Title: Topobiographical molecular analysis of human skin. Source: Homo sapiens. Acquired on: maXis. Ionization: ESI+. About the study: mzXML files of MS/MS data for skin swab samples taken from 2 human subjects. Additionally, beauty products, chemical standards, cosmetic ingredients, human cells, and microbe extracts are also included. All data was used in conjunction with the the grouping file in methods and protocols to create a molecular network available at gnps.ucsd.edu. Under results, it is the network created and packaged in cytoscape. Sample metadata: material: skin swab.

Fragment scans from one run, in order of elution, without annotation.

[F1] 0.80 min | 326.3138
# Large
285.278
# Medium
95.084 109.100 123.117 267.265 286.282 287.283 303.287
# Small
93.066 124.117 133.084 155.172 159.143 268.272

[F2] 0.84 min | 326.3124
# Large
285.278
# Medium
95.084 103.075 107.085 111.114 123.117 173.150 267.263 282.921 286.283 303.287
# Small
131.106 195.172 243.235

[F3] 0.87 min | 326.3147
# Large
285.277
# Medium
123.115 127.152 153.126 210.967 267.268 268.278 286.285 303.288
# Small
109.100 137.131 155.182 209.186 310.245

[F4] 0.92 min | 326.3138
# Large
285.280
# Medium
129.096 137.133 215.201 254.923 286.278 287.288 303.293
# Small
95.087 109.103 113.131 123.113 201.187 305.306

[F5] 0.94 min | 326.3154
# Large
285.277
# Medium
201.181 267.268 286.278 303.290
# Small
109.100 115.074 117.096 128.886 155.177 163.145 173.152 187.170 265.920

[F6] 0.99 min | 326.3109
# Large
285.279
# Medium
215.201 267.267 286.279 303.288 304.294
# Small
95.082 103.075 117.089 123.113 127.152 132.988 177.163 182.887

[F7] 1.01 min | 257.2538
# Large
95.085 97.064 103.074 107.082 117.092 135.115 159.137 219.211
# Medium
101.061 125.092 145.122 181.160 187.170 201.185

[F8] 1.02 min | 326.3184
# Large
285.279 303.287
# Medium
97.063 99.081 123.115 144.109 171.139 187.163 191.179 246.895 266.256 267.269 286.283 287.277

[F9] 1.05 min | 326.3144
# Large
285.278 303.286
# Medium
95.083 123.116 159.135 267.264 286.282
# Small
97.102 109.104 137.132 182.973 195.166 219.215 243.234

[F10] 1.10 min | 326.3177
# Large
285.279
# Medium
267.268 268.268 286.281 303.287
# Small
95.086 109.100 113.133 115.080 123.113 137.136 141.162 153.160 256.904

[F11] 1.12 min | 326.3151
# Large
285.277
# Medium
95.084 137.134 159.136 267.267 286.279 303.288
# Small
98.106 128.986 161.128 215.196 249.261 268.270 304.290

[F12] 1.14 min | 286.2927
# Large
103.075 111.114 115.074 118.095 139.114 145.122 153.130 159.136 167.144 189.131 201.184 209.186 229.216 243.233

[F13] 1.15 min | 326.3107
# Large
285.278
# Medium
123.118 151.149 187.174 201.179 267.266 268.274 286.282 303.287
# Small
109.102 183.218 216.902 249.260 283.254

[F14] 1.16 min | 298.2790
# Large
257.247 275.257
# Medium
123.118 221.222 239.233 258.248
# Small
95.084 109.100 113.129 128.152 151.147 153.127 159.137 240.234

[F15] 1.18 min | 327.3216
# Large
285.276
# Medium
267.269 286.280 303.288 304.287
# Small
97.096 103.076 111.116 165.155 215.197 249.252 268.273 283.170 287.282

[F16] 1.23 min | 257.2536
# Large
101.059 103.074 117.091 123.117 131.106 135.116 153.129 163.147 173.156 191.166 195.178 201.182 205.178 219.214

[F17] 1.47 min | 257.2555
# Large
95.086 99.044 101.056 103.073 117.089 118.096 135.116 139.114 159.138 174.157 205.179 213.925 215.204 237.218

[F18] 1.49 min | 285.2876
# Large
103.075 111.116 121.100 123.116 125.097 135.119 137.132 149.131 153.123 159.136 187.167 201.189 215.201 243.230

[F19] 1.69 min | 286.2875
# Large
97.099 103.075 111.083 111.118 117.089 159.132 163.148 167.142 187.169 215.202 226.915 229.211 247.238 265.254

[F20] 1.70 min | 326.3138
# Large
285.278
# Medium
267.269 286.280 303.289
# Small
97.099 137.128 153.161 173.153 187.169 194.207 202.183 249.263 268.270 285.856

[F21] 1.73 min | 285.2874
# Large
103.075 111.116 115.074 117.087 139.114 149.131 151.150 153.124 163.147 187.166 201.185 215.194 243.232 248.253

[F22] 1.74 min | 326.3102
# Large
285.276
# Medium
103.075 267.267 286.280 303.288 304.291
# Small
123.119 127.116 153.138 167.143 209.194 249.260 257.245 268.267

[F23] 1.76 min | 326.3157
# Large
285.277
# Medium
267.267 286.279 303.290
# Small
109.102 111.114 121.100 137.131 139.113 179.179 223.248 249.253 268.277 304.291

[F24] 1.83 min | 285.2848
# Large
103.075 139.113
# Medium
109.102 117.090 125.094 136.127 157.129 163.145 173.150 187.167 219.193 225.038 229.213 237.242

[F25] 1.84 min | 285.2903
# Large
97.065 103.076 110.073 117.090 136.138 139.116 149.135 153.127 173.154 181.157 191.179 229.213 247.224 283.264

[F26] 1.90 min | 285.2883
# Large
97.065 97.100 103.073 109.104 117.092 125.095 131.112 139.116 145.119 155.175 172.144 185.112 205.194 247.242

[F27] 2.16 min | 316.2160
# Large
171.099
# Medium
149.059 316.212
# Small
225.091 271.022 285.910

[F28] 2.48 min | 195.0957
# Large
105.036 110.066 117.042 151.050 153.952 154.945 168.050 170.972 177.054 193.075

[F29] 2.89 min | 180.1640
# Large
107.069 126.044 154.074 163.132
# Medium
119.054 128.057 141.066 145.016 147.033 163.026 175.062
# Small
101.096 102.099 164.136

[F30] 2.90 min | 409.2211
# Large
247.085
# Medium
113.028 129.020 131.036 147.029 149.049 157.053 193.074 219.087 248.087 265.094
# Small
167.056 175.057 363.199

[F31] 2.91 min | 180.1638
# Large
107.070 154.074 163.132
# Medium
101.097 119.053 126.043 129.024 145.016 163.027 164.134
# Small
108.074 113.027 128.058 175.064

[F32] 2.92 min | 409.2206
# Large
247.084 265.095
# Medium
123.962 129.019 131.040 145.072 149.047 169.939 185.114 219.092 259.072 266.097 363.206 366.106

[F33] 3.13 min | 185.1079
# Large
117.978 139.028 163.114 163.967
# Medium
97.965 118.938 129.947 135.941 163.939

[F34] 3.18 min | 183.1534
# Large
97.970 113.965 139.133 139.983 141.954 156.135 157.969 162.005 165.140 181.128
# Medium
157.132

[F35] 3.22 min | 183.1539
# Large
156.137
# Medium
141.961 143.958 147.112 157.142 159.968 162.008
# Small
97.966 114.958 126.051 157.951 163.013 163.105 171.003

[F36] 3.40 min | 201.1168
# Large
101.059 111.042 129.055 183.104
# Medium
112.048 114.974 115.074 119.053 130.057
# Small
109.105 115.980 147.066 158.962 177.954

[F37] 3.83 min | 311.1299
# Large
223.080 232.086
# Medium
105.032 160.991 179.002 197.011 214.074 215.021 224.078 251.063 269.069
# Small
161.993 180.000 256.086

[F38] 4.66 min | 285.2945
# Large
103.073 106.088 108.088 131.108 149.135 160.812 206.957 215.195 219.088 226.223 245.233 268.299 274.910 282.919

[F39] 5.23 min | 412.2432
# Large
177.091
# Medium
105.033 106.034 117.070 119.086 120.088 135.080 178.093 201.115 273.167 327.077 331.931 363.047 377.199

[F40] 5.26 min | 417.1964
# Large
119.085
# Medium
120.089 135.080 415.210
# Small
107.088 109.026 117.067 131.065 139.981 147.064 281.153 295.192 355.882 378.037

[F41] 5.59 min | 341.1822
# Large
191.105 325.143
# Medium
105.071 107.048 108.048 115.054 133.064 134.066 135.079 161.097 163.080 173.095 192.109 326.145

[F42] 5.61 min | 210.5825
# Large
199.069
# Medium
133.064 133.105 161.049 184.071 187.061 190.059 191.061 193.070 196.080 202.078 207.023 208.076 209.071

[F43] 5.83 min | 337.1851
# Large
257.120 260.854 275.884 291.898 297.059 315.897 335.154

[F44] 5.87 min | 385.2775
# Large
148.936 182.116 198.937 241.851 284.855 337.861 364.931 383.203
# Medium
137.093 138.085 240.076 311.191

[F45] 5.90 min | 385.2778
# Large
138.088 196.093
# Medium
107.968 182.116 184.890 192.940 193.094 197.098 331.221 343.007 359.253 360.241 383.261

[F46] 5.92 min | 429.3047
# Large
95.087 138.091 141.089 182.110 196.091 410.769
# Medium
237.000 317.940 368.873

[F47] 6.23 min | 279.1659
# Large
149.023
# Medium
150.027 205.085 213.921
# Small
93.030 97.100 121.032 129.926 160.984 165.897 193.155 194.930 255.923 257.921

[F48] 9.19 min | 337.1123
# Large
107.969 129.067 191.022 335.198

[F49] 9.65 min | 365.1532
# Large
107.964 133.082 158.961 179.102 195.127 231.160 250.877 257.239 285.826 348.304 349.286
